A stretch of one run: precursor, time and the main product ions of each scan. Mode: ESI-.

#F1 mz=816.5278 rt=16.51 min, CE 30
masses = [303.2329, 255.2331, 766.5366, 112.9853, 259.2436, 480.3111, 221.7510, 436.0388, 78.9592, 302.3720, 66.9788]
heights = [100, 89, 57, 47, 7, 7, 5, 5, 5, 5, 4]

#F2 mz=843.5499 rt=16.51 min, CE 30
masses = [61.9880, 837.4679, 255.2329, 303.2324, 620.6967, 69.9187, 199.8132, 66.0167, 72.8990]
heights = [100, 6, 6, 5, 5, 4, 4, 4, 4]

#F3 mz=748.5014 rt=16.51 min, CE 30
masses = [688.5482, 168.0430, 78.9590, 687.5445, 169.0467]
heights = [100, 84, 71, 37, 6]

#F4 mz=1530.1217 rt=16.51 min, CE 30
masses = [687.5449, 168.0427, 688.5439, 91.8084, 78.9590, 790.4175, 1520.3054, 616.7867, 95.7696, 917.8574, 414.1770, 80.6285, 112.4138, 79.2405, 178.5295, 135.5495, 68.9433, 132.1805, 82.7754, 97.8584, 76.9245]
heights = [100, 93, 67, 48, 45, 15, 14, 13, 12, 12, 11, 10, 10, 10, 10, 10, 10, 9, 9, 9, 9]

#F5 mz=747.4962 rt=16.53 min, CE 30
masses = [687.5446, 168.0430, 78.9590, 283.2641]
heights = [100, 72, 58, 2]

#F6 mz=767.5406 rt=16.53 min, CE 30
masses = [255.2334, 303.2319, 304.2362, 256.2357, 473.3427, 253.2161, 509.5326, 641.3338, 416.4335, 305.2513, 463.2024, 205.1957, 185.2126, 64.9767]
heights = [100, 56, 51, 17, 12, 12, 11, 10, 10, 10, 10, 9, 9, 8]

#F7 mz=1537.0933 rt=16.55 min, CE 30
masses = [283.2644, 91.8078, 152.9955, 78.9590, 747.4913, 1510.9960, 794.8433, 244.8668, 157.0800, 117.6109, 60.5520, 55.3762, 53.0957]
heights = [100, 79, 18, 14, 13, 12, 10, 9, 9, 8, 7, 7, 7]

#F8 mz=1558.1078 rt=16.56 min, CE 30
masses = [303.2333, 255.2337, 253.2177, 91.8072, 716.5190, 717.5224, 795.5732, 168.0429, 640.4190, 814.0812, 862.6519, 515.4249, 126.9585, 720.8407, 294.9167, 229.1976, 241.7469, 122.3298, 321.5166, 110.3449, 83.0083, 82.2508, 82.0366, 81.1027]
heights = [100, 96, 76, 59, 37, 30, 24, 23, 22, 21, 20, 19, 19, 18, 17, 17, 17, 17, 16, 16, 15, 13, 13, 13]

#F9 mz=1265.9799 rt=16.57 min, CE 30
masses = [1043.7533, 1197.2429, 372.9260, 232.8882, 137.0317, 56.0692]
heights = [100, 99, 90, 83, 76, 67]

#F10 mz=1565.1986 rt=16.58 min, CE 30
masses = [168.0430, 723.6149, 78.9589, 722.6142, 756.0984, 271.6758, 357.6606, 297.5844, 204.1218, 441.9806, 116.2789, 50.1546, 110.6564, 146.4955, 72.1322, 122.2744, 89.1183]
heights = [100, 71, 65, 65, 16, 14, 13, 12, 12, 12, 12, 12, 12, 11, 11, 11, 10]

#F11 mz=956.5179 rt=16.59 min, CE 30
masses = [174.9561, 146.9609, 175.0234, 378.2291, 99.8741, 143.0321, 332.6727]
heights = [100, 54, 8, 7, 6, 6, 6]

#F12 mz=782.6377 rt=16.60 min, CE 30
masses = [722.6171, 168.0431, 78.9590, 723.6191]
heights = [100, 79, 65, 5]

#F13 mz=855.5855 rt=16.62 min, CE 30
masses = [795.5629, 305.2411, 304.2358, 303.2331, 256.2364, 281.2480, 330.2520, 331.2550, 282.2521, 283.2564, 329.2485, 255.2327, 78.9589, 601.0923, 664.6849, 103.8558]
heights = [100, 86, 81, 71, 45, 43, 37, 35, 33, 30, 26, 24, 24, 21, 19, 19]

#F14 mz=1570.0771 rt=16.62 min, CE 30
masses = [329.2480, 279.2321, 91.8067, 788.5067, 1124.8320, 1391.5333, 825.3429, 206.5858, 83.0592, 202.1130, 301.9153, 101.3967, 56.3862, 74.0884, 54.1181, 60.3408, 59.8749]
heights = [100, 95, 72, 28, 25, 25, 22, 20, 20, 19, 19, 17, 17, 16, 16, 15, 15]

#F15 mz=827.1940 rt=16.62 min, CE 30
masses = [303.2330, 255.2331, 767.5419, 304.2360, 766.5384, 256.2364, 259.2433, 480.3086, 168.0430, 224.0696, 78.9593, 59.0134]
heights = [100, 73, 25, 25, 18, 13, 9, 7, 7, 6, 4, 2]

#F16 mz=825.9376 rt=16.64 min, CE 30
masses = [303.2331, 255.2330, 766.5389, 168.0432, 480.3101, 259.2427, 78.9590, 224.0675]
heights = [100, 64, 40, 6, 5, 5, 3, 3]

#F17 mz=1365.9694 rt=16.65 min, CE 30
masses = [766.6774, 321.9538, 164.1240, 333.9066, 121.0757, 168.9734, 121.9953, 61.0506, 56.0685, 50.9658, 50.0599]
heights = [100, 98, 90, 76, 76, 72, 65, 64, 60, 53, 52]

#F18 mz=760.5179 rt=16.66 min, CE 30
masses = [280.2372, 279.2335, 269.2484, 645.0591, 614.3378, 458.5575, 463.4554, 664.0978, 501.7143, 95.0103, 122.8481]
heights = [100, 46, 44, 29, 27, 26, 26, 25, 24, 22, 21]

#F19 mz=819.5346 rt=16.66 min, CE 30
masses = [304.2366, 255.2323, 303.2324, 256.2363, 767.5411, 283.2635, 302.1436, 222.9137, 58.9990]
heights = [100, 83, 77, 64, 53, 16, 12, 11, 9]

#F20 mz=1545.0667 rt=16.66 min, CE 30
masses = [255.2328, 327.2317, 283.2423, 762.5024, 347.3719, 249.0397, 1142.2905, 137.8998, 190.3312, 63.4148, 118.0414, 169.1610, 92.5728, 56.3673]
heights = [100, 96, 36, 22, 20, 19, 19, 18, 18, 17, 17, 17, 16, 13]

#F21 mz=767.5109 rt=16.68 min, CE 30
masses = [303.2332, 255.2330, 304.2364, 256.2366, 168.0439, 247.8812, 60.9171]
heights = [100, 95, 76, 49, 10, 9, 7]

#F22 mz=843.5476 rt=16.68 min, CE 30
masses = [61.9880, 303.2315, 255.2332, 329.2490, 793.5577, 281.2480, 330.2515, 621.3857, 304.2361, 107.1026, 270.3086, 222.2741, 63.9485]
heights = [100, 15, 13, 12, 6, 5, 5, 4, 3, 3, 3, 3, 3]

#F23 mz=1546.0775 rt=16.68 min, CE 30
masses = [255.2348, 763.5114, 327.2337, 91.8071, 256.2355, 78.9587, 283.2434, 74.2052, 117.4863, 115.3995, 74.5547, 59.2114, 88.6288, 50.3010]
heights = [100, 71, 57, 42, 26, 17, 17, 15, 14, 13, 12, 12, 12, 12]

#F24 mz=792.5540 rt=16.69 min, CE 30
masses = [281.2493, 329.2491, 375.2319, 255.2325, 78.9591, 303.2342, 393.2437, 239.2376, 792.5428, 403.3137, 253.2162, 582.2861, 451.0974, 440.2555, 551.8525, 113.0546, 174.7909, 135.8602, 122.8781]
heights = [100, 83, 31, 27, 27, 24, 20, 19, 18, 16, 16, 16, 15, 14, 14, 14, 13, 12, 12]

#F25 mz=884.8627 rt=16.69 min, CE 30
masses = [283.2645, 303.2331, 241.0120, 152.9954, 78.9588, 223.0012, 419.2567, 581.3080, 297.0371, 259.0226, 96.9698, 605.9876, 259.2421, 283.2953, 154.9211, 762.7360, 633.8919, 59.0136, 354.3824, 293.0219, 291.8904, 93.8892, 307.3243]
heights = [100, 80, 69, 32, 26, 16, 16, 15, 7, 6, 5, 4, 4, 4, 4, 4, 3, 3, 3, 3, 3, 3, 3]

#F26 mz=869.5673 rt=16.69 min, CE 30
masses = [61.9879, 88.0042, 631.4062, 206.0317, 108.9981]
heights = [100, 17, 9, 8, 7]

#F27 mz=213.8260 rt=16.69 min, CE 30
masses = [114.0204, 144.6689, 69.6014, 83.7155, 56.8102, 73.4383, 91.1211, 153.1040, 60.3785]
heights = [100, 98, 97, 97, 87, 86, 81, 80, 76]

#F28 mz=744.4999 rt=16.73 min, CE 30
masses = [574.7903, 173.8573, 155.8981, 64.0415, 200.1740]
heights = [100, 79, 78, 73, 71]

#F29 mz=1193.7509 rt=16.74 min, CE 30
masses = [87.0086, 290.0870, 647.7653, 336.2484, 180.8624, 449.0336, 87.9753, 365.4355]
heights = [100, 96, 53, 50, 48, 46, 46, 46]

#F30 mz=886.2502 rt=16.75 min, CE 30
masses = [283.2643, 241.0120, 303.2332, 78.9589, 152.9958, 284.2672, 304.2365, 223.0013, 419.2580, 581.3079, 259.0222, 96.9695, 259.2434, 582.3129, 242.0155, 297.0384, 59.0131, 160.9470, 532.6516, 604.1492, 397.3191]
heights = [100, 72, 57, 35, 32, 26, 15, 15, 12, 12, 10, 9, 4, 4, 4, 3, 3, 3, 3, 2, 2]

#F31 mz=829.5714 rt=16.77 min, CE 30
masses = [304.2368, 255.2325, 256.2360, 305.2394, 303.2333, 769.5496, 257.2389, 306.2415, 327.2339, 78.9590, 768.5438, 260.2460, 258.2431, 168.0426, 224.0691, 742.7291, 50.0727]
heights = [100, 93, 80, 75, 73, 66, 43, 20, 17, 16, 9, 7, 7, 6, 6, 5, 3]

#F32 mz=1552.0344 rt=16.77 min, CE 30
masses = [327.2350, 255.2333, 283.2425, 762.5013, 281.2481, 788.5223, 1315.1132, 140.0124, 487.7618, 456.6233, 700.9829, 864.1193, 329.2458, 125.5013, 688.0995, 114.0560, 628.3616, 102.3591, 106.0910, 80.4498, 61.6596, 92.6979, 69.8324]
heights = [100, 94, 34, 32, 29, 25, 22, 19, 18, 17, 16, 16, 16, 16, 15, 15, 14, 14, 13, 13, 13, 13, 12]

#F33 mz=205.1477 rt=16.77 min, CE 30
masses = [162.8938, 102.8930, 87.4227, 93.7425, 56.5169]
heights = [100, 24, 21, 20, 18]

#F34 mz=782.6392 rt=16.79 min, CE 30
masses = [722.6167, 168.0426, 78.9589, 600.1262, 662.3004, 570.2930, 722.5015, 272.9590, 280.3091, 449.9535]
heights = [100, 85, 62, 7, 6, 6, 6, 6, 5, 5]

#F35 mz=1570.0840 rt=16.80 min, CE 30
masses = [255.2333, 327.2323, 762.5082, 283.2423, 763.5158, 256.2370, 328.2363, 140.0118, 281.2487, 452.2765, 196.0384, 284.2457, 229.1955, 59.0134, 78.9591, 476.9383, 453.2833, 472.7715, 63.2644, 91.6023, 69.1964, 83.4953, 126.8061, 129.0176]
heights = [100, 62, 31, 28, 24, 20, 20, 19, 13, 7, 7, 6, 5, 5, 5, 4, 4, 4, 3, 3, 3, 3, 3, 3]

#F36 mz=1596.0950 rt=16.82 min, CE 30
masses = [281.2483, 327.2331, 91.8074, 283.2434, 788.5199, 255.2348, 1040.9073, 175.2961, 710.6381, 738.4457, 89.0702, 239.7938, 292.0482, 155.4517, 84.2031, 144.2910, 57.4361]
heights = [100, 55, 53, 49, 28, 18, 15, 14, 14, 13, 13, 13, 13, 12, 12, 11, 9]

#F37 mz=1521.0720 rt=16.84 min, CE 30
masses = [255.2332, 91.8078, 327.2336, 762.4964, 256.2362, 763.5125, 283.2439, 1029.3285, 273.7711, 184.5144, 200.3421, 54.3957, 242.4442, 146.0627, 81.7628]
heights = [100, 86, 57, 17, 17, 16, 16, 13, 12, 11, 10, 10, 10, 10, 10]

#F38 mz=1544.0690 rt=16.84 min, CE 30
masses = [255.2328, 762.5072, 91.8077, 327.2326, 283.2423, 140.0115, 452.2847, 196.0367, 284.6708, 569.7178, 621.2974, 344.9949, 75.8121, 687.4504, 331.4099, 95.6105, 139.9394, 58.3338, 152.7275, 78.8417, 91.7620, 59.7696, 62.2494]
heights = [100, 73, 55, 52, 36, 12, 9, 8, 8, 7, 7, 7, 7, 7, 6, 6, 6, 6, 6, 6, 5, 5, 5]

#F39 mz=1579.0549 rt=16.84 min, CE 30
masses = [281.2483, 327.2332, 283.2430, 788.5147, 282.2514, 328.2367, 478.2917, 789.5272, 91.8093, 140.0116, 284.2470, 696.8039, 78.9589, 256.0399, 349.5258, 286.7263, 70.3756, 965.1284, 59.0138, 74.2673, 65.6855, 55.7883]
heights = [100, 50, 27, 26, 24, 19, 12, 10, 10, 8, 7, 6, 6, 5, 5, 5, 5, 5, 4, 4, 4, 4]

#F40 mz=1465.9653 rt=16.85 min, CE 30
masses = [1047.7809, 1285.3440, 459.9726, 575.7529, 165.0221, 51.0182, 69.0286]
heights = [100, 85, 81, 78, 61, 57, 55]

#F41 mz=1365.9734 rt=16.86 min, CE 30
masses = [1332.7229, 276.9602, 305.7896, 345.2159, 98.8907, 58.8909, 70.9913]
heights = [100, 93, 89, 86, 82, 82, 77]

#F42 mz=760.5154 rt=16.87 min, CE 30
masses = [255.2334, 281.2484, 152.9963, 673.4799, 78.9588, 391.2260, 96.9695, 681.0173, 605.6135, 96.9837, 382.3289, 577.6674, 219.2175, 71.0621]
heights = [100, 57, 46, 28, 20, 10, 8, 6, 6, 6, 5, 5, 5, 5]

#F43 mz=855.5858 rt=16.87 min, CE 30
masses = [281.2477, 304.2366, 303.2331, 795.5603, 327.2325, 330.2521, 305.2397, 329.2478, 282.2527, 788.5236, 283.2532, 255.2321, 794.5654, 78.9586, 542.2333, 479.8871, 284.1616, 238.8990, 59.0134, 127.8953]
heights = [100, 73, 70, 61, 49, 44, 26, 23, 23, 22, 22, 18, 16, 13, 12, 12, 12, 11, 11, 10]

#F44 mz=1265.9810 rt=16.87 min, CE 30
masses = [1213.0397, 1046.9250, 971.9520, 693.6475, 967.3175, 405.2979, 209.2408, 245.0859, 396.0519, 62.9892, 127.9704]
heights = [100, 81, 80, 76, 75, 74, 71, 71, 68, 60, 59]

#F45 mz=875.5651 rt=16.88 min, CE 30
masses = [375.2296, 239.2379, 78.9588, 240.2421, 376.2330, 875.5669, 281.2497, 250.7707, 327.2317, 424.6600, 306.9330, 333.3396, 583.9858, 100.0168, 67.0258]
heights = [100, 74, 38, 32, 25, 24, 22, 22, 21, 21, 20, 19, 18, 18, 15]

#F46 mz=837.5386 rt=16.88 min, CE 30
masses = [152.9951, 78.9587, 777.5506, 284.2677, 283.2658, 328.2376, 329.2397, 327.2318, 168.0437, 435.0168, 452.8583, 565.3374, 59.0135, 770.1224, 604.1286, 821.3962, 103.1181, 65.9245]
heights = [100, 94, 94, 93, 70, 66, 56, 53, 23, 19, 18, 18, 17, 17, 16, 15, 15, 12]

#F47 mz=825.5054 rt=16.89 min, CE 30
masses = [303.2327, 255.2328, 766.5400, 283.2414, 327.2327, 78.9589, 480.3105, 259.2434, 245.8210, 774.5261, 719.8149, 89.8663, 153.0286]
heights = [100, 76, 37, 8, 8, 7, 6, 5, 4, 4, 4, 4, 3]

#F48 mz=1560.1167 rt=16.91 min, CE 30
masses = [279.2327, 255.2331, 742.5395, 91.8082, 1312.6251, 1165.5594, 263.3684, 626.2584, 73.1070, 116.2867, 54.4101, 66.6576, 74.5850, 147.6802, 117.9974, 78.2463]
heights = [100, 68, 34, 13, 3, 3, 3, 2, 2, 2, 2, 2, 2, 2, 2, 2]

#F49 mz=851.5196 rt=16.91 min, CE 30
masses = [255.2327, 281.2486, 303.2337, 327.2329, 61.9881, 791.5406, 256.2359, 329.2481, 283.2426, 328.2377, 792.5474, 168.0434, 78.9589, 284.2462, 59.0133, 224.0698, 229.1963, 480.3068, 229.7706, 259.2426]
heights = [100, 74, 64, 48, 42, 39, 35, 31, 29, 26, 24, 17, 15, 14, 8, 8, 6, 5, 4, 4]

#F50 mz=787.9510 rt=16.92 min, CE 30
masses = [281.2486, 327.2330, 283.2432, 140.0117, 478.2947, 78.9588, 196.0382, 59.0134, 229.1949]
heights = [100, 56, 20, 13, 9, 8, 7, 3, 2]

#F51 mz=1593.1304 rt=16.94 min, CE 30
masses = [279.2330, 255.2327, 327.2330, 774.5388, 280.2361, 742.5287, 91.8079, 743.5392, 775.5403, 464.3125, 256.2370, 283.2664, 515.6910, 168.0423, 78.9587, 380.6907, 1040.7520, 61.1358, 219.6025, 210.9503, 66.8796, 85.8943, 124.1211, 56.9569, 65.4271]
heights = [100, 43, 36, 28, 26, 22, 17, 10, 9, 8, 8, 7, 6, 6, 5, 5, 5, 5, 5, 4, 4, 4, 4, 4, 3]

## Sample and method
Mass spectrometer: Thermo Q Exactive Orbitrap
Preparation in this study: Heart tissue (15 mg) extracted with 90% isopropanol, dried, reconstituted in acetonitrile/isopropanol/water with Splash Lipidomix standards. C18 reversed-phase UHPLC, Q Exactive Orbitrap, data-dependent MS/MS, positive and negative mode in separate runs.
Method: negative mode
Run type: pooled QC
Sample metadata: genotype: WT; chromatography: Reversed phase; Imtakt Cadenza CD-C18 (150 x 2.1mm, 3um); sample source: Heart
Project: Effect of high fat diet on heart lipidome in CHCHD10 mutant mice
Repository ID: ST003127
